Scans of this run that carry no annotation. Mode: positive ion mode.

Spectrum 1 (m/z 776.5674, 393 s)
strong (>30%): 132.9912 176.9857 220.9791 759.0026 760.0140 773.0088 774.0167
medium (5-30%): 238.9654 257.0635 264.9783 315.0651 484.9488 761.0190 775.0085

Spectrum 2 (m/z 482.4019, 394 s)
strong (>30%): 282.9727 465.0483
medium (5-30%): 107.0098 132.9910 176.9863 220.9792 271.0717 283.9777 308.9727 383.9710 421.0508 463.0375 466.0505 467.0533

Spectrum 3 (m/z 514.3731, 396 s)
strong (>30%): 505.5022 506.0037
medium (5-30%): 132.9902 176.9874 405.9598 414.4640 414.9725 416.9425 483.5078 494.9669 506.5075 507.9789 508.4806 512.0501

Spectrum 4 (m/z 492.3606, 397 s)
strong (>30%): 392.4686 483.5071 484.0077
medium (5-30%): 132.9906 176.9852 220.9792 383.9601 392.9719 394.9460 484.5094 485.9829 486.4829 488.9600 489.0089

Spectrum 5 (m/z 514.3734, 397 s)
strong (>30%): 512.0514
medium (5-30%): 132.9903 176.9861 374.9402 414.4640 495.0377 496.0374 505.5027 506.0036 507.9779
weak (<5%): 414.9683 484.0058 496.9884 506.5152

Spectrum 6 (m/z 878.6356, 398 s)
strong (>30%): 132.9890 176.9829 264.9745 308.9710 315.0635 440.9642 861.0056 862.0003 876.9028
medium (5-30%): 180.9745 227.0705 352.9653 396.9623 518.9188

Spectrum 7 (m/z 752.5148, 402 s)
strong (>30%): 750.9852
medium (5-30%): 748.0358 749.0340

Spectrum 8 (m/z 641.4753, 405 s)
strong (>30%): 132.9896 176.9871 183.0816 220.9831 264.9750 271.0643 315.0732 336.8640 364.8786 370.9671 458.9573 622.9873
medium (5-30%): 459.9630 624.9767

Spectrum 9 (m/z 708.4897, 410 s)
strong (>30%): 365.1352 708.4951
medium (5-30%): 366.1398 704.5402
weak (<5%): 367.1427 389.2896 439.3127 529.3621 544.7689 688.5229 697.8859 705.4059 705.5442 706.5494

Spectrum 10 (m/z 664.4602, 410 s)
strong (>30%): 664.4673
medium (5-30%): 365.1361 660.5178 661.5194 662.5166
weak (<5%): 93.0702 184.0712 366.1331 626.4155 627.3860 629.4220 644.4857 662.1815 662.4644

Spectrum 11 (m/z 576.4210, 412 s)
strong (>30%): 576.4152
medium (5-30%): 95.0866 261.1075 337.1051 365.1387 395.3675 396.3629 413.3777 414.3784 573.4579 574.4747
weak (<5%): 105.0690 173.1300 227.1332

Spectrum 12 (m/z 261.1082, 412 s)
strong (>30%): 261.1084
medium (5-30%): 105.0686 109.0987 123.1157 133.1073 139.0089 154.9917 206.1286 207.1369 209.1488 210.1545 225.1505 227.1560 259.0961

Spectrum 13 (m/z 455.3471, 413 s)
strong (>30%): 455.3480
medium (5-30%): 187.1050 207.1745 215.1407 229.1586 233.1504 247.1677 253.1263 299.2473 419.3263 435.3192 437.3321 438.3563 453.3021

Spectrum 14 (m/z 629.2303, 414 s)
strong (>30%): 629.2361
medium (5-30%): 163.0701 173.1260 261.1078 355.2684 411.3600
weak (<5%): 107.0846 137.1352 149.1252 246.1236 337.1006 441.3203 469.3290 627.3806

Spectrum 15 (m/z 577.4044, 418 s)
strong (>30%): 337.1039 397.3424 398.3475 575.4120
medium (5-30%): 136.0711 149.1277 261.1093 267.1574 365.1356 366.1364 415.3541 416.3582 501.3053 577.4035

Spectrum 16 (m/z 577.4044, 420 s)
strong (>30%): 337.1038 397.3426 575.4109
medium (5-30%): 97.1004 169.1001 189.1252 261.1072 262.1106 265.1482 339.1080 365.1383 398.3486 527.3088 577.4110

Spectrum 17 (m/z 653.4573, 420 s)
strong (>30%): 337.1017 653.4598
medium (5-30%): 133.0847 177.1113 268.1611 333.1870 338.1045 339.1071 365.1327 483.3687 484.3767 645.4501 651.4177 651.4882

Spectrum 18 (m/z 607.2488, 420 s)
strong (>30%): 105.0324 163.0745
medium (5-30%): 164.0771 221.1164 365.1345 366.1376 445.3611
weak (<5%): 109.0986 131.0886 193.1189 222.1180 265.1936 430.7613 605.4356

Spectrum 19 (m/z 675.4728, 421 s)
strong (>30%): 337.1020 365.1356
medium (5-30%): 149.0572 163.0728 227.1233 338.1019 343.1572 360.1668 361.1862 366.1394 505.3473 656.4342 672.3551 675.4735

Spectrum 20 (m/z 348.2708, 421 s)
strong (>30%): 151.0962
medium (5-30%): 107.0833 125.0933 129.0895 133.0841 135.0779 152.1010 172.1346 175.1171 187.9624 239.1281 286.1645 333.3000 345.7362

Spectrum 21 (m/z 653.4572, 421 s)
strong (>30%): 337.1014 338.1091 483.3657 653.4625
medium (5-30%): 125.0956 177.1130 227.1216 339.1049 365.1374 437.3307 484.3652 615.4255 622.9343 644.9399

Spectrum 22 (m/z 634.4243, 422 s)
strong (>30%): 631.4507 631.9500 632.4483 634.4305
medium (5-30%): 133.0879 177.1129 317.1702 337.1084 509.2094 595.3234 622.9408 623.4409 631.2404 632.2424

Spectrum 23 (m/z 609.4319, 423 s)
strong (>30%): 163.0753 395.3656 609.4396
medium (5-30%): 105.0316 133.0858 164.0771 221.1167 267.1554 369.1300 396.3693 411.3571 447.3820 600.9274 601.9263

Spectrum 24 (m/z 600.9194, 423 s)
strong (>30%): 261.1097 365.1354 600.9217
medium (5-30%): 123.0782 133.0828 163.0728 221.1442 245.1382 262.1143 366.1355 502.8051 598.3958 598.8893 599.4180

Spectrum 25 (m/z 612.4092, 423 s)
strong (>30%): 395.3639 396.3696 609.4341 609.9375 612.4113
medium (5-30%): 133.0865 145.0997 164.0813 232.1308 255.2146 411.3591 578.9197 600.9187 610.4355

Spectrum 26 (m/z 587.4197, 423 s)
strong (>30%): 587.4225
medium (5-30%): 133.0860 411.3538 578.9083 579.4129 584.4655
weak (<5%): 99.1171 124.0824 151.1106 265.1649 309.1894 395.3686 579.9066 581.3951

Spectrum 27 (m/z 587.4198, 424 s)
strong (>30%): 587.4230
medium (5-30%): 133.0847 578.9094 579.4109 581.3888 585.3682
weak (<5%): 102.0683 144.0765 155.1876 331.8177 507.2661 556.8950 557.3841 585.8884

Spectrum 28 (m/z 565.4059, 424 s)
strong (>30%): 565.4097
medium (5-30%): 133.0856 177.1098 325.1936 556.8981 557.3985 557.8995
weak (<5%): 221.1356 458.7881 469.3673 558.3939 559.3691 563.3560 563.3875

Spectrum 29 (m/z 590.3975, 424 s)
strong (>30%): 578.9110 587.4233 587.9213 588.4297 590.4037
medium (5-30%): 133.0857 177.1083 251.1237 253.1985 337.0962 365.1327 411.3600 579.4196 579.9128

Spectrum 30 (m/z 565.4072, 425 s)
strong (>30%): 556.8946 565.4103
medium (5-30%): 133.0852 458.7854 557.3995 557.8998
weak (<5%): 102.0661 177.1143 221.1332 251.1229 261.1431 325.2040 534.8877 535.3801

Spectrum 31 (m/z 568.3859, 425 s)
strong (>30%): 133.0857 556.8951 557.4027 565.4091 565.9148 566.4166 568.3914
medium (5-30%): 144.0776 265.1608 337.0998 366.1406 557.9013 559.3763 559.8713

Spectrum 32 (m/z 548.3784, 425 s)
strong (>30%): 545.8734 546.3749 546.8751
medium (5-30%): 133.0854 177.1098 232.1289 243.1512 309.1630 333.1843 337.1040 537.3608 537.8654 538.3591 545.3465

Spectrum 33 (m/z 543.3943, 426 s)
strong (>30%): 534.8834 543.3969
medium (5-30%): 133.0846 535.3869 537.3643
weak (<5%): 177.1103 285.2823 436.7730 437.2697 512.8750 527.3615 535.8902 536.3920 537.8611

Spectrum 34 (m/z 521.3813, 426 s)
strong (>30%): 512.8680 521.3837
medium (5-30%): 133.0857 221.1364 377.2138 414.7658 513.3690 513.8735 515.3488 515.8496
weak (<5%): 177.1174 276.1576 327.7627 339.7116

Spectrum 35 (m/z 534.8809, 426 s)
strong (>30%): 534.8809
medium (5-30%): 127.1498 133.0807 208.1345 221.1328 328.2668 428.2551 436.7728 526.3712 526.8670 531.8434 532.3704 533.2911 533.3749

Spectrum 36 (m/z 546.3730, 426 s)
strong (>30%): 534.8854 535.8854 543.3950 543.8999 544.3974 546.3753
medium (5-30%): 173.1340 177.1071 337.1042 428.2631 527.4105 535.3840 537.3574 537.8633

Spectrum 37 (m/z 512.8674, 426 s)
strong (>30%): 512.8698
medium (5-30%): 133.0836 177.1083 221.1358 265.1674 295.6866 306.2369 329.2993 406.2461 414.7609 415.2600 504.3562 504.8538 511.2960

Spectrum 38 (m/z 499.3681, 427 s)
strong (>30%): 490.8587 491.3605 499.3696
medium (5-30%): 133.0857 177.1111 221.1344 261.1079 392.7454 491.8618 493.3339 493.8384 494.3360
weak (<5%): 491.0106 492.3623

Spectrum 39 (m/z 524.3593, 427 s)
strong (>30%): 512.8692 513.3694 515.8471 521.3809 521.8862 524.3605
medium (5-30%): 133.0840 211.1310 365.1403 406.2514 513.8724 514.3708 515.3510 522.3879

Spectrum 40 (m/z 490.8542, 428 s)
strong (>30%): 384.2312 490.8572
medium (5-30%): 177.1117 210.1195 221.1358 243.1507 285.2754 384.7409 392.7442 393.2514 397.2444 482.3482 482.8391 489.3502

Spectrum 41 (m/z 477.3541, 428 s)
strong (>30%): 468.8439 469.3443 471.3189 477.3558
medium (5-30%): 133.0848 155.0981 327.7580 362.2183 370.7352 373.2106 441.3172 469.8454 470.3444 471.8235

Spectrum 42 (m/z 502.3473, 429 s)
strong (>30%): 261.1056 483.3884 490.8576 491.3563 491.8588 493.3317 493.8342 499.3693 499.8691 500.3673 502.3472
medium (5-30%): 249.1397 254.1352 393.2531

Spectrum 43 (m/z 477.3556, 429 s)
strong (>30%): 468.8467 469.3445 477.3579
medium (5-30%): 133.0840 177.1112 221.1369 285.2775 362.2231 370.7351 373.2146 469.8461 470.3322 471.3236 471.8248

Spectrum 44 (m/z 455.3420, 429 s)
strong (>30%): 446.8304 447.3318 449.3086 455.3444
medium (5-30%): 133.0845 221.1399 325.2879 340.2093 341.2057 348.7187 351.1961 438.3145 447.8310 449.8109

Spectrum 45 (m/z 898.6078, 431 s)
strong (>30%): 898.6121
medium (5-30%): 143.0937 159.1152 189.1147 190.1304 353.2121 355.2427 467.3730 654.4034 709.3803 727.4180 894.6579 895.5948 895.6685

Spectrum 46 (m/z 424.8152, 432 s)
strong (>30%): 119.0837 133.0838 135.1144 189.1644 203.1795 221.1344 258.0967 261.1059 265.1369 265.1607 285.2827 318.1979 407.3684 424.8187

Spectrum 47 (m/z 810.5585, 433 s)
strong (>30%): 806.6028 810.5627
medium (5-30%): 172.1050 184.0747 303.2421 307.2632 337.1033 465.3224 483.3400 493.3472 807.5528 807.6222 808.4892 808.6305

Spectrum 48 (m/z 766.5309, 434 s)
strong (>30%): 766.5361
medium (5-30%): 337.1023 365.1449 449.2981 450.2980 525.4241 591.4111 731.4878 745.5662 762.4941 762.5859 763.5900 764.4608 764.5701

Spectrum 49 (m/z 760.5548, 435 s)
strong (>30%): 133.0867 136.1199 197.1182 243.0675 329.3067 353.2258 365.1396 383.2330 399.3088 450.3221 462.2440 647.3582 743.5479 744.5438

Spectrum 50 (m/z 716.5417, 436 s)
strong (>30%): 716.5504
medium (5-30%): 699.5258 700.5275
weak (<5%): 133.0843 177.1103 227.1250 330.3029 397.2383 655.5068 665.4628 697.4825 701.5244 702.5618 713.4531

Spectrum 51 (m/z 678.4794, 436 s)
strong (>30%): 337.1041 365.1340 678.4819
medium (5-30%): 338.1053 366.1392 674.5302 675.5330
weak (<5%): 137.1259 149.0605 266.1737 367.1321 459.3585 500.3981 658.5082

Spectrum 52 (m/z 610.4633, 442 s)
strong (>30%): 413.3752
medium (5-30%): 119.0836 159.1137 161.1333 198.0958 261.1003 267.1613 295.1967 365.1308 395.3625 396.3741 414.3825 415.3875 607.4324

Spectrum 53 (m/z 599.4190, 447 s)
strong (>30%): 309.2765 365.1348 599.4213
medium (5-30%): 251.1775 261.1100 310.2795 343.1530 353.3116 427.3504 469.3365 590.9046 591.4111 591.8983 597.4119

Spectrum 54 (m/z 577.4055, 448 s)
strong (>30%): 309.2778 337.1036 577.4115
medium (5-30%): 233.0760 261.1084 310.2788 338.1074 365.1312 366.1397 568.9024 569.4011 571.8831 575.3427 575.3897

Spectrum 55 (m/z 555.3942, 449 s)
strong (>30%): 309.2769 555.3972
medium (5-30%): 133.0855 310.2812 539.3929 546.8865 547.3845 547.8833 549.3723 553.3188 553.3734
weak (<5%): 227.1230 311.2772 313.2714

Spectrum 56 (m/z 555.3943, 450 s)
strong (>30%): 309.2766 546.8844 555.3961
medium (5-30%): 146.0963 199.1272 211.1291 239.1676 310.2841 311.2904 332.1467 547.3825 547.8846 549.8558 553.3765

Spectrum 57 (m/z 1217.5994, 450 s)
strong (>30%): 1217.6071
medium (5-30%): 105.0320 177.0873 201.1107 249.1585 377.1855 495.2542 599.2792 607.4047 745.3358 945.4547 1001.5011 1213.6448 1214.6572

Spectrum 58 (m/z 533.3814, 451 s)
strong (>30%): 309.2759 524.8715 533.3859
medium (5-30%): 109.0987 133.0826 235.1269 266.2589 310.2833 311.2770 313.2782 525.3719 525.8697 527.3481 531.3643

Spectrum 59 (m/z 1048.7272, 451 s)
strong (>30%): 309.2754 1048.7329
medium (5-30%): 109.0987 133.0833 191.1074 279.1355 310.2805 353.3376 410.7274 613.3529 1031.7252
weak (<5%): 93.0703 116.1127 282.3000

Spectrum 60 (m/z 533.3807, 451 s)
strong (>30%): 309.2781 533.3827
medium (5-30%): 133.0863 310.2804 513.3525 513.3892 524.8690 525.3701 525.8748 527.3465 527.8550 530.4026 531.3198 531.3621

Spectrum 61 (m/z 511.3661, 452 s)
strong (>30%): 309.2769 502.8560 503.3585 511.3688
medium (5-30%): 121.1054 133.0860 193.1188 221.1381 310.2818 503.8588 505.3357 505.8384 506.3371 509.3371

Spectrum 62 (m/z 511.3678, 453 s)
strong (>30%): 309.2754 310.2803 502.8542 503.3561 511.3675
medium (5-30%): 111.0782 151.1470 319.2162 342.7446 365.1237 469.3644 503.8508 505.3372 505.8394

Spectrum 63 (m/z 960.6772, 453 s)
strong (>30%): 309.2775 960.6807
medium (5-30%): 310.2802 943.6550
weak (<5%): 133.0865 273.2683 311.2798 339.3044 448.0934 459.3367 471.3560 567.3779 944.6559 958.6201

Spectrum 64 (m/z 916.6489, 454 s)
strong (>30%): 309.3441 310.3485
medium (5-30%): 177.1500 337.1726 438.4499 790.1522 899.8297 913.7589 914.7894
weak (<5%): 134.1174 271.0301 311.3451 397.4021 900.8360

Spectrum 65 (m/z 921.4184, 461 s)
strong (>30%): 105.0987 177.2021 545.5782 919.0549
medium (5-30%): 178.2064 223.2382 345.3511 377.4292 378.4327 546.5806 599.6607 799.8991 800.9080 918.0635

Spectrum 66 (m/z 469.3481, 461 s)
strong (>30%): 103.1160 119.1613 157.1836 161.0936 163.1777 175.2087 195.2455 204.2137 213.2448 227.2767 233.2350 239.3028 261.2733 262.2836

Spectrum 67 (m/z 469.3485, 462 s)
strong (>30%): 111.1154 128.1453 134.1725 143.0776 145.1762 191.2289 231.2428 233.2856 253.3179 267.3318 273.2078 449.6701 450.6768 467.7111

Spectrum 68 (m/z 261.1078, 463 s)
strong (>30%): 101.1227 113.1296 132.1772 139.1647 163.1756 179.2213 245.2237 245.2642 259.2591

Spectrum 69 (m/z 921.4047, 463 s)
strong (>30%): 105.0988 249.0787 320.1287 322.1324 473.5742 545.5873 546.2675 578.6639 599.6719 604.4819 678.4036 790.4738 792.5175 919.0573

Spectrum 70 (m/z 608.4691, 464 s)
strong (>30%): 309.3750 591.6334
medium (5-30%): 111.1149 135.1198 195.1673 267.2372 275.2483 310.3758 395.4866 413.5056 568.5471 592.6425 593.6482 606.5783

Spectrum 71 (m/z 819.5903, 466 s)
strong (>30%): 421.3694
medium (5-30%): 411.4362 422.3736 423.3888 424.3888 477.4174 478.4190 817.6345 817.6782
weak (<5%): 126.1176 245.1161 393.4220 400.3904 409.3875

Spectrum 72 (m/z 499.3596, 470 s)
strong (>30%): 227.1273 245.1367 313.2714 483.3657 484.3678
medium (5-30%): 239.2429 243.1201 314.2754 481.3479 482.3569
weak (<5%): 125.0962 189.1118 228.1297 261.1109

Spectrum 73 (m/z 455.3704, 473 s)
strong (>30%): 455.3709
medium (5-30%): 125.0111 137.1329 139.1125 143.1102 149.0984 195.0688 239.2354 240.2340 313.2712 314.2780 413.3863 414.3718 438.3717

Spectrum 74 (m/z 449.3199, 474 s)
strong (>30%): 449.3215
medium (5-30%): 112.0842 127.0825 155.1278 187.1456 195.1161 199.1497 211.1424 226.1538 227.0546 261.1108 315.1552 405.2699 447.3132

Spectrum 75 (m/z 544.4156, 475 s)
strong (>30%): 227.1265 509.3810 510.3811
medium (5-30%): 97.1026 125.0965 171.0985 228.1322 243.1203 245.1361 339.2913 340.2918 507.3670 508.3737 511.3870

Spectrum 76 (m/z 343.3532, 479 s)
strong (>30%): 105.0318 163.0749
medium (5-30%): 97.1003 98.1061 106.0365 111.1181 111.9789 125.1345 164.0740 255.1978 293.1753 301.1365 341.2958

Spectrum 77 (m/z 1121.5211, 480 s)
strong (>30%): 1121.5339
medium (5-30%): 105.0316 129.0701 171.1199 176.0890 177.0878 223.1586 377.1953 505.3673 545.2313 665.4268 745.3321 999.4977 1119.6838

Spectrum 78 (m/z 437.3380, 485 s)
strong (>30%): 437.3383
medium (5-30%): 117.0700 119.1203 133.0992 142.0774 159.1142 173.1278 189.1226 197.1374 257.2251 293.1720 303.0960 435.3289 435.8225

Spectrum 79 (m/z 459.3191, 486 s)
strong (>30%): 459.3202
medium (5-30%): 91.0501 153.0898 183.1149 184.1198 215.1808 222.1561 245.1264 248.2522 261.1150 297.2185 307.2044 423.3408 457.3073

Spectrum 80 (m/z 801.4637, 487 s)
strong (>30%): 365.1338 459.3171
medium (5-30%): 227.1304 366.1400 437.3395 438.3425 457.3363 460.3262 461.3330 505.3521 798.5286 799.5330 799.6024 801.4719

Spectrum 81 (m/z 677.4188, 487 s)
strong (>30%): 213.1109 227.1266 337.0977 365.1329 383.2035 384.2045 401.2158 402.2191 483.3695 639.4419
medium (5-30%): 470.3536 484.3634 675.4857 677.4213

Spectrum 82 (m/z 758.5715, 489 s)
strong (>30%): 560.4997 722.5518
medium (5-30%): 109.1003 125.0945 133.1085 260.2345 542.4869 561.5078 578.5123 723.5631 724.5640 754.5344 755.6373 756.5233

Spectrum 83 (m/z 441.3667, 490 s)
strong (>30%): 441.3711
medium (5-30%): 107.0862 109.0976 121.1008 129.0648 135.0790 149.0953 189.1665 287.2367 427.3519
weak (<5%): 97.1025 191.1729 257.2254 288.2403

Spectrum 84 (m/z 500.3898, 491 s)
strong (>30%): 465.3554 466.3588
medium (5-30%): 125.0599 149.0969 153.0891 173.0945 175.1382 209.1164 211.1134 227.1257 261.1095 467.3636 468.3715 497.3808

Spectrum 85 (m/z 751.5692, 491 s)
strong (>30%): 749.4776 751.5701
medium (5-30%): 115.1087 231.1957 281.1419 293.2141 309.2149 338.0971 365.1385 561.3726 748.4888 748.5441 749.5997 750.0487

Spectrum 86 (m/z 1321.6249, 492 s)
strong (>30%): 1321.6327
medium (5-30%): 177.0881 183.0965 377.1990 378.2007 1317.6731 1318.6735
weak (<5%): 201.1087 387.2279 483.2327 599.2888 745.3331 945.4543 1319.6914

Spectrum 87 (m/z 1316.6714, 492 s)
strong (>30%): 177.0891 250.1722 309.2757 377.1957 578.3066 1316.6761
medium (5-30%): 105.0315 183.1014 201.1060 255.1549 348.2061 378.1981 470.7624 799.3700

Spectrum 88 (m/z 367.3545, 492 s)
strong (>30%): 365.1340
medium (5-30%): 123.1132 365.1941
weak (<5%): 95.0872 103.0767 109.0965 151.1494 158.0758 163.1465 173.1258 184.1683 213.1779 243.0966 286.2921

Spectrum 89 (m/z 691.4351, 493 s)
strong (>30%): 691.4361
medium (5-30%): 209.0798 227.1259 415.2227 483.3661 653.4584
weak (<5%): 341.2326 397.2186 414.2129 416.2340 484.3626 654.4651 688.4580 689.4562

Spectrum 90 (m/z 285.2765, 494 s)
strong (>30%): 285.2754
medium (5-30%): 96.0903 101.0582 103.0721 117.0889 125.0952 125.1304 131.1037 149.1316 153.0572 153.1269 181.1518 215.2004 268.2653

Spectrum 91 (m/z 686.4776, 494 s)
strong (>30%): 227.1259 397.2199 415.2296 483.3658 653.4593 654.4642
medium (5-30%): 125.0956 171.0995 228.1293 245.1387 398.2209 416.2308 484.3725 671.4716

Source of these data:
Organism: Homo sapiens
Instrument: maXis
Preparation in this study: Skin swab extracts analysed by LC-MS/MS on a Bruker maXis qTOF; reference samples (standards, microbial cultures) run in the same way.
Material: skin swab
Project: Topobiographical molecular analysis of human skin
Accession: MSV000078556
